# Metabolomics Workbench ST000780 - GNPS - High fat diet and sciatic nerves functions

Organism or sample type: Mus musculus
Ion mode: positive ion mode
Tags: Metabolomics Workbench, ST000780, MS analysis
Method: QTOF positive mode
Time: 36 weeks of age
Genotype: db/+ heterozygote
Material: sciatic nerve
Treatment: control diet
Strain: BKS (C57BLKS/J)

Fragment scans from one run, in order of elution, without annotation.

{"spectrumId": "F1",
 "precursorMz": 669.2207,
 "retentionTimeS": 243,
 "productMz": [669.2151, 59.0628, 545.2501, 609.1450, 548.9639, 529.2539, 667.0717, 195.0361, 652.3833, 429.2323],
 "I": [100, 27, 13, 7, 4, 4, 4, 4, 4, 3]}

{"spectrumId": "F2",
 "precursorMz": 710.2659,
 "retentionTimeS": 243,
 "productMz": [710.2718, 100.1123, 537.0054, 177.1110, 630.1841, 701.9332, 693.1922, 648.2371, 650.3679, 221.1489],
 "I": [100, 25, 15, 10, 9, 7, 7, 7, 5, 3]}

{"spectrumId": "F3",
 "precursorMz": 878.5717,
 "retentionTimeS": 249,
 "productMz": [878.5746, 527.2985, 693.3552, 749.4185, 471.2359, 731.4184, 675.3428, 637.3066, 749.4437, 415.1723],
 "I": [100, 24, 16, 14, 14, 14, 10, 10, 9, 8]}

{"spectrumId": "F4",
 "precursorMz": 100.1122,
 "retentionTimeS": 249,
 "productMz": [55.0572, 83.0876, 100.1144, 53.0414],
 "I": [100, 70, 52, 4]}

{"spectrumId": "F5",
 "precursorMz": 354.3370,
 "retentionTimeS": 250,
 "productMz": [354.3355, 337.3321, 103.0769, 88.0761, 175.1336, 320.3036, 59.0518, 319.2620, 57.0788, 302.2849],
 "I": [100, 28, 13, 10, 10, 8, 7, 3, 3, 2]}

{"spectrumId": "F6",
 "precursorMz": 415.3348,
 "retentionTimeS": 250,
 "productMz": [338.3047, 149.0747, 256.9652, 315.1186, 379.3357, 354.9103, 234.8998, 295.1974, 131.0661, 354.9282],
 "I": [100, 40, 29, 27, 25, 24, 20, 18, 16, 10]}

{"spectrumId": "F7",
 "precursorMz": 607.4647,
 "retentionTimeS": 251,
 "productMz": [413.2643, 217.0185, 184.0738, 59.0611, 589.4492, 195.0289, 217.1061, 371.0540, 185.0853, 207.1012],
 "I": [100, 65, 54, 15, 14, 9, 8, 8, 6, 4]}

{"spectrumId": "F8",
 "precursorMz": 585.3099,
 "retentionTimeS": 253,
 "productMz": [195.0361, 116.9674, 585.3051, 525.2740, 372.2348, 310.3215],
 "I": [100, 18, 18, 7, 4, 3]}

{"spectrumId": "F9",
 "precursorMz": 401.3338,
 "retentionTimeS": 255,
 "productMz": [401.3392, 383.3277, 289.0667, 329.2969, 360.3254, 301.1700, 59.0644, 301.1452, 296.9615, 356.3430],
 "I": [100, 28, 13, 13, 10, 9, 6, 6, 6, 5]}

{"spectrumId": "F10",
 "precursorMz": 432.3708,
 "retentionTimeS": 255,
 "productMz": [341.3032, 415.3412, 432.3771, 238.0881, 131.0703, 415.2433, 195.0356, 415.2099, 75.0447, 57.0358],
 "I": [100, 87, 67, 49, 43, 22, 22, 19, 14, 13]}

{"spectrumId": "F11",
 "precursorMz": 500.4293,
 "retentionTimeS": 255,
 "productMz": [500.4334, 100.1120, 465.2827, 374.9625, 447.2518, 337.2422],
 "I": [100, 75, 56, 15, 12, 5]}

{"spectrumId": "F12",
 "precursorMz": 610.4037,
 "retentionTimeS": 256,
 "productMz": [425.3978, 610.4036, 592.3994, 355.0668, 505.3717, 438.4183, 195.0362, 593.2905, 221.0869, 438.3882],
 "I": [100, 91, 29, 20, 19, 10, 8, 7, 7, 3]}
